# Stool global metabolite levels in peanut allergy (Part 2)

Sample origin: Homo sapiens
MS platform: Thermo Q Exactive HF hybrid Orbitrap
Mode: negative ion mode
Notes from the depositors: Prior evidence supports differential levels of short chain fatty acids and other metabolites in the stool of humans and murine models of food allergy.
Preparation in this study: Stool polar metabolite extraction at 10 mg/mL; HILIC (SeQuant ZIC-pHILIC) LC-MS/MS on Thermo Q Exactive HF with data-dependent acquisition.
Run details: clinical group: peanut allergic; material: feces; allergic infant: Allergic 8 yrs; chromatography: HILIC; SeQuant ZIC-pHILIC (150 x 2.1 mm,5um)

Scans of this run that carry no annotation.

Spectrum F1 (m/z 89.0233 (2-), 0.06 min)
71.0130 3
80.8367 1
84.5516 1
87.0073 2
89.0234 100
107.8773 1

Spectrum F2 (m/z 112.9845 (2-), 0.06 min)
68.9947 100
112.9847 11

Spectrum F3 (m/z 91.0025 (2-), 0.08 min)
54.1274 17
58.9344 14
59.0127 39
74.9896 100
77.7631 11
77.7865 11
77.8017 15
77.8152 11
77.8300 13
77.8403 20
84.9900 13
85.0414 13
85.0833 12
86.3621 14
89.0229 12
92.9997 71
98.0659 12
107.8751 16

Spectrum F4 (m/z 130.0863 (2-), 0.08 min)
77.9437 1
130.0865 100

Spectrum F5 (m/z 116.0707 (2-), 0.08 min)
53.6158 1
54.1311 1
73.9602 1
77.1489 1
77.9489 1
80.4851 1
80.6884 1
84.2160 1
84.2759 1
88.2115 1
91.8421 1
96.2303 2
100.7253 1
101.8694 1
107.8856 2
113.1203 1
116.0708 100
121.7954 1

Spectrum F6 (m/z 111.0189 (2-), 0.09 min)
61.5540 2
62.9954 2
77.5697 2
77.5771 2
77.6586 2
77.7436 2
77.9436 2
84.8809 2
86.3626 2
88.8533 3
88.8601 2
89.0112 2
89.7523 2
107.8784 3
111.0191 100

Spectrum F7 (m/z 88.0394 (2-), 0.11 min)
54.1259 1
80.3984 2
80.4300 1
83.9612 1
84.0299 2
84.0959 2
84.1301 2
86.3599 2
88.0394 100
92.2940 2

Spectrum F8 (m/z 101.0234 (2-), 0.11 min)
57.0335 10
59.0127 41
70.6954 9
71.0124 11
73.0285 100
76.7158 7
76.7732 8
80.3595 7
83.6443 8
83.8928 7
83.9053 12
83.9106 10
83.9508 8
84.0635 9
86.3646 7
96.2250 10
101.0237 79
107.8763 9

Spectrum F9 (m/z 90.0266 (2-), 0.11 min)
50.1989 3
50.2277 2
52.7177 3
58.9347 3
64.4153 2
73.9136 2
75.6851 3
77.9419 3
80.1979 2
84.4374 3
84.4427 5
84.7810 3
88.2088 2
90.0268 100
92.7014 3
96.2233 4
107.8789 4

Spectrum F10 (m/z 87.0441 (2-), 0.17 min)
54.1307 3
58.9395 2
67.8701 2
70.6990 2
77.0872 3
77.1039 2
77.1191 3
77.2334 3
80.6267 3
84.3331 3
84.4127 3
87.0442 100
96.2305 4
101.4336 2

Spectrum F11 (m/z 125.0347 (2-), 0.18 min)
60.1807 3
83.4107 4
84.1275 4
86.3657 4
87.3902 4
88.2445 3
96.2277 4
107.8813 5
125.0347 100
133.6550 3

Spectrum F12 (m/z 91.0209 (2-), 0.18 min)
59.0128 12
59.9662 11
74.9898 100
75.9612 5
91.0212 20
93.0004 70

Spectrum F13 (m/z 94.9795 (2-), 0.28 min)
76.9690 100
94.9797 49

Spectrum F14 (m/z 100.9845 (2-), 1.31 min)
56.9947 100
60.9921 51
70.5032 6
73.0282 8
73.4894 6
73.4943 6
76.7142 5
76.7194 6
76.7247 6
76.7651 7
76.7698 5
77.9411 6
80.1676 6
80.1732 7
80.2299 6
83.8531 8
83.8589 6
83.9100 5

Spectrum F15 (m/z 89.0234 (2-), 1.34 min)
71.0123 2
72.8028 1
72.8079 1
76.0109 1
76.0633 1
77.9426 1
79.4255 1
79.4682 1
79.5191 1
83.0230 1
83.0748 1
83.1392 1
83.1754 1
87.0369 1
89.0234 100
95.6768 1
95.7507 1
107.8740 1

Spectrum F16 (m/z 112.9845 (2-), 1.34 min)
68.9947 100
112.9845 6

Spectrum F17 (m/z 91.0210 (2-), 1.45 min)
59.9662 12
74.9897 100
75.9612 5
91.0211 21
93.0003 76

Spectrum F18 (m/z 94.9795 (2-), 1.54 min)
76.9690 100
94.9796 44

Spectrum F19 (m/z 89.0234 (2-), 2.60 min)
71.0126 2
75.7549 2
75.7597 1
75.8054 1
77.9480 1
79.1594 1
79.1770 1
79.2680 1
82.7985 2
82.8124 1
82.8174 1
82.8507 1
86.5855 1
86.7263 1
87.0076 2
89.0235 100
95.3528 1
107.8856 1

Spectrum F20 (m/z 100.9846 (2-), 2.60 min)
56.9947 100
58.9420 5
60.9920 64
76.2752 6
76.2960 6
76.3453 10
77.9494 6
79.7030 6
79.7774 8
79.8498 6
83.3905 6
83.4414 8
86.3687 6
87.1284 6
87.8834 5
96.0985 8
96.2358 6
107.8871 7

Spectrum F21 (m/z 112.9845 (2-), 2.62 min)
68.9947 100
112.9847 6

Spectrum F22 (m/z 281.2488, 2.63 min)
281.2491 100

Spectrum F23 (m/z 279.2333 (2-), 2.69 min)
279.2335 100

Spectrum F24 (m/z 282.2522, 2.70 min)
282.2527 100

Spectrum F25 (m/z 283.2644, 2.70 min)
283.1420 1
283.2642 100

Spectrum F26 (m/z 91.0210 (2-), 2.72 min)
59.9662 11
74.9897 100
75.9613 5
91.0212 19
93.0003 73

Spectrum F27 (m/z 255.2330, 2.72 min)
255.2334 100

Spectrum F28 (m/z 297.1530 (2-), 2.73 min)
79.9564 3
119.0494 6
170.0038 1
183.0118 41
197.0280 2
297.1538 100

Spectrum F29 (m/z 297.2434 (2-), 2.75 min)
79.9562 3
119.0494 9
170.0045 1
183.0118 51
197.0280 3
297.2436 100

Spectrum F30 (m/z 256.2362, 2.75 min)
107.8783 1
256.2368 100
